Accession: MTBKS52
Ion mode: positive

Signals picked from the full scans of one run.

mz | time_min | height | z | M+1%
110.026 | 5.46 | 1.5e1 | - | -
115.971 | 5.46 | 1.4e1 | - | -
659.153 | 5.47 | 8.2e1 | - | -
477.114 | 5.47 | 1.8e1 | - | -
509.124 | 5.49 | 4.7e1 | - | -
711.155 | 5.49 | 4.2e1 | - | -
741.155 | 5.49 | 3.4e1 | - | -
177.056 | 5.50 | 3.1e1 | - | -
207.061 | 5.50 | 3.1e1 | - | -
804.136 | 5.50 | 1.5e1 | - | -
486.221 | 5.50 | 3.0e1 | - | -
331.067 | 5.51 | 7.2e1 | - | -
112.022 | 5.51 | 2.4e1 | - | -
671.164 | 5.53 | 4.4e1 | - | -
141.963 | 5.53 | 3.8e1 | - | -
754.188 | 5.53 | 3.5e1 | - | -
112.019 | 5.54 | 1.8e1 | - | -
771.163 | 5.56 | 4.8e1 | - | -
835.210 | 5.56 | 3.4e1 | - | -
755.181 | 5.56 | 2.2e1 | - | -
725.150 | 5.57 | 7.0e1 | - | -
565.132 | 5.58 | 1.9e1 | - | -
538.197 | 5.59 | 1.9e1 | - | -
130.009 | 5.60 | 1.5e1 | - | -
801.196 | 5.61 | 2.1e1 | - | -
128.956 | 5.62 | 5.4e1 | - | -
741.176 | 5.62 | 2.9e1 | - | -
158.008 | 5.64 | 3.6e1 | - | -
563.246 | 5.65 | 3.1e1 | - | -
565.126 | 5.66 | 1.6e1 | - | -
115.969 | 5.66 | 1.5e1 | - | -
551.106 | 5.67 | 4.8e1 | - | -
419.141 | 5.67 | 1.6e1 | - | -
130.971 | 5.67 | 6.6e1 | - | -
519.081 | 5.67 | 5.6e1 | - | -
102.020 | 5.68 | 1.6e1 | - | -
569.214 | 5.70 | 6.1e1 | - | -
622.117 | 5.70 | 4.4e1 | - | -
591.188 | 5.71 | 8.2e1 | 1 | 33
158.004 | 5.71 | 3.0e1 | - | -
127.047 | 5.71 | 2.1e1 | - | -
110.021 | 5.71 | 1.9e1 | - | -
602.090 | 5.72 | 2.4e1 | - | -
674.038 | 5.73 | 7.9e1 | - | -
771.165 | 5.75 | 2.9e1 | - | -
461.173 | 5.77 | 3.2e1 | - | -
130.015 | 5.78 | 1.6e1 | - | -
158.005 | 5.79 | 3.2e1 | - | -
698.120 | 5.81 | 1.7e1 | - | -
169.978 | 5.81 | 1.4e1 | - | -
697.145 | 5.82 | 7.8e1 | - | -
1127.095 | 5.82 | 4.7e1 | - | -
1214.098 | 5.82 | 2.4e1 | - | -
980.140 | 5.82 | 1.7e1 | - | -
141.962 | 5.83 | 3.9e1 | - | -
115.971 | 5.85 | 2.0e1 | - | -
154.988 | 5.87 | 1.6e1 | - | -
331.068 | 5.88 | 2.0e1 | - | -
477.201 | 5.89 | 6.0e1 | - | -
472.246 | 5.89 | 7.4e1 | - | -
237.950 | 5.89 | 6.9e1 | - | -
757.134 | 5.89 | 6.2e1 | - | -
233.983 | 5.89 | 3.0e1 | - | -
967.063 | 5.89 | 2.9e1 | - | -
139.042 | 5.90 | 7.8e1 | - | -
828.060 | 5.90 | 5.7e1 | - | -
121.032 | 5.90 | 4.2e1 | - | -
497.203 | 5.91 | 3.2e1 | - | -
110.021 | 5.93 | 1.4e1 | - | -
186.962 | 5.94 | 3.7e1 | - | -
130.014 | 5.94 | 1.6e1 | - | -
470.237 | 5.97 | 3.9e1 | - | -
580.110 | 5.97 | 1.6e1 | - | -
697.133 | 5.98 | 7.3e1 | - | -
639.138 | 5.99 | 2.3e1 | - | -
169.979 | 5.99 | 1.6e1 | - | -
110.025 | 6.00 | 2.0e1 | - | -
1304.369 | 6.00 | 1.8e1 | - | -
112.021 | 6.01 | 2.7e1 | - | -
422.206 | 6.02 | 2.2e1 | - | -
1305.116 | 6.02 | 1.5e1 | - | -
111.990 | 6.03 | 1.9e1 | - | -
631.126 | 6.05 | 5.4e1 | - | -
797.124 | 6.05 | 6.2e1 | 1 | 36
831.065 | 6.06 | 2.9e1 | - | -
808.164 | 6.06 | 1.5e1 | - | -
177.053 | 6.07 | 7.6e1 | 1 | 15
829.072 | 6.07 | 6.5e1 | - | -
729.143 | 6.07 | 3.4e1 | - | -
141.961 | 6.08 | 4.0e1 | - | -
112.017 | 6.10 | 2.1e1 | - | -
141.967 | 6.16 | 3.3e1 | - | -
671.153 | 6.16 | 6.4e1 | - | -
331.070 | 6.17 | 4.4e1 | - | -
110.022 | 6.20 | 1.7e1 | - | -
111.985 | 6.21 | 2.5e1 | - | -
666.272 | 6.22 | 1.4e1 | - | -
823.277 | 6.23 | 3.9e1 | - | -
824.291 | 6.23 | 2.4e1 | - | -
156.969 | 6.24 | 1.4e1 | - | -
699.147 | 6.25 | 3.2e1 | - | -
169.982 | 6.25 | 1.8e1 | - | -
776.138 | 6.25 | 1.4e1 | - | -
804.151 | 6.27 | 6.1e1 | - | -
186.959 | 6.27 | 3.2e1 | - | -
774.158 | 6.28 | 3.4e1 | - | -
287.046 | 6.28 | 2.9e1 | - | -
331.076 | 6.29 | 1.9e1 | - | -
141.963 | 6.30 | 4.0e1 | - | -
257.220 | 6.32 | 6.0e1 | - | -
482.279 | 6.32 | 4.4e1 | - | -
145.933 | 6.32 | 1.4e1 | - | -
643.324 | 6.33 | 4.6e1 | - | -
463.282 | 6.33 | 3.9e1 | - | -
715.232 | 6.33 | 3.8e1 | - | -
177.053 | 6.33 | 3.2e1 | - | -
283.235 | 6.33 | 4.9e1 | - | -
457.088 | 6.35 | 8.4e1 | - | -
158.006 | 6.36 | 4.2e1 | - | -
113.968 | 6.37 | 5.7e1 | - | -
139.991 | 6.37 | 1.5e1 | - | -
112.965 | 6.38 | 1.9e1 | - | -
255.210 | 6.40 | 4.3e1 | - | -
547.252 | 6.41 | 6.6e1 | - | -
169.978 | 6.41 | 1.8e1 | - | -
521.235 | 6.41 | 1.8e1 | - | -
127.044 | 6.41 | 1.5e1 | - | -
600.300 | 6.42 | 2.2e1 | - | -
158.007 | 6.43 | 3.6e1 | - | -
141.962 | 6.43 | 4.3e1 | - | -
145.930 | 6.44 | 1.6e1 | - | -
110.023 | 6.45 | 1.9e1 | - | -
158.001 | 6.46 | 3.6e1 | - | -
419.079 | 6.47 | 2.9e1 | - | -
186.957 | 6.48 | 4.0e1 | - | -
102.020 | 6.48 | 1.5e1 | - | -
166.088 | 6.49 | 2.3e1 | - | -
824.289 | 6.52 | 3.0e1 | - | -
130.968 | 6.53 | 5.5e1 | - | -
111.988 | 6.53 | 2.5e1 | - | -
130.971 | 6.57 | 6.4e1 | - | -
100.513 | 6.58 | 1.4e1 | - | -
115.966 | 6.60 | 1.9e1 | - | -
171.993 | 6.60 | 1.5e1 | - | -
800.231 | 6.61 | 8.4e1 | - | -
783.206 | 6.61 | 1.8e1 | - | -
785.263 | 6.61 | 1.3e1 | - | -
764.347 | 6.62 | 8.3e1 | - | -
531.266 | 6.62 | 3.6e1 | - | -
769.305 | 6.63 | 3.6e1 | - | -
711.310 | 6.63 | 2.5e1 | - | -
257.224 | 6.63 | 1.7e1 | - | -
184.985 | 6.64 | 1.4e1 | - | -
159.962 | 6.64 | 1.4e1 | - | -
112.020 | 6.71 | 2.8e1 | - | -
158.006 | 6.72 | 3.0e1 | - | -
112.964 | 6.72 | 1.7e1 | - | -
186.957 | 6.75 | 4.4e1 | - | -
158.002 | 6.76 | 2.9e1 | - | -
115.970 | 6.76 | 1.7e1 | - | -
139.992 | 6.76 | 1.4e1 | - | -
113.969 | 6.77 | 6.4e1 | - | -
169.982 | 6.77 | 1.4e1 | - | -
110.023 | 6.80 | 2.0e1 | - | -
102.015 | 6.80 | 1.4e1 | - | -
115.972 | 6.82 | 2.3e1 | - | -
100.514 | 6.82 | 1.6e1 | - | -
156.970 | 6.82 | 1.4e1 | - | -
141.965 | 6.82 | 3.9e1 | - | -
112.962 | 6.83 | 1.6e1 | - | -
130.012 | 6.87 | 1.4e1 | - | -
128.956 | 6.88 | 6.3e1 | - | -
111.989 | 6.91 | 2.1e1 | - | -
102.015 | 6.93 | 1.6e1 | - | -
112.022 | 6.93 | 2.5e1 | - | -
130.014 | 6.93 | 1.5e1 | - | -
111.983 | 6.99 | 1.8e1 | - | -
171.991 | 6.99 | 1.4e1 | - | -
497.113 | 7.02 | 5.1e1 | - | -
186.957 | 7.03 | 4.3e1 | - | -
112.963 | 7.04 | 1.4e1 | - | -
130.970 | 7.05 | 6.1e1 | - | -
330.061 | 7.06 | 2.5e1 | - | -
111.987 | 7.07 | 2.9e1 | - | -
141.964 | 7.08 | 3.5e1 | - | -
333.067 | 7.09 | 2.6e1 | - | -
113.969 | 7.10 | 5.7e1 | - | -
130.011 | 7.10 | 1.7e1 | - | -
301.064 | 7.13 | 4.6e1 | - | -
149.135 | 7.15 | 8.2e1 | - | -
505.327 | 7.15 | 7.0e1 | - | -
159.117 | 7.15 | 5.3e1 | - | -
311.217 | 7.15 | 4.7e1 | - | -
585.383 | 7.15 | 3.8e1 | - | -
374.274 | 7.15 | 3.7e1 | - | -
135.120 | 7.15 | 3.1e1 | - | -
295.213 | 7.15 | 2.5e1 | - | -
107.089 | 7.15 | 2.5e1 | - | -
424.132 | 7.15 | 2.1e1 | - | -
385.131 | 7.16 | 7.0e1 | - | -
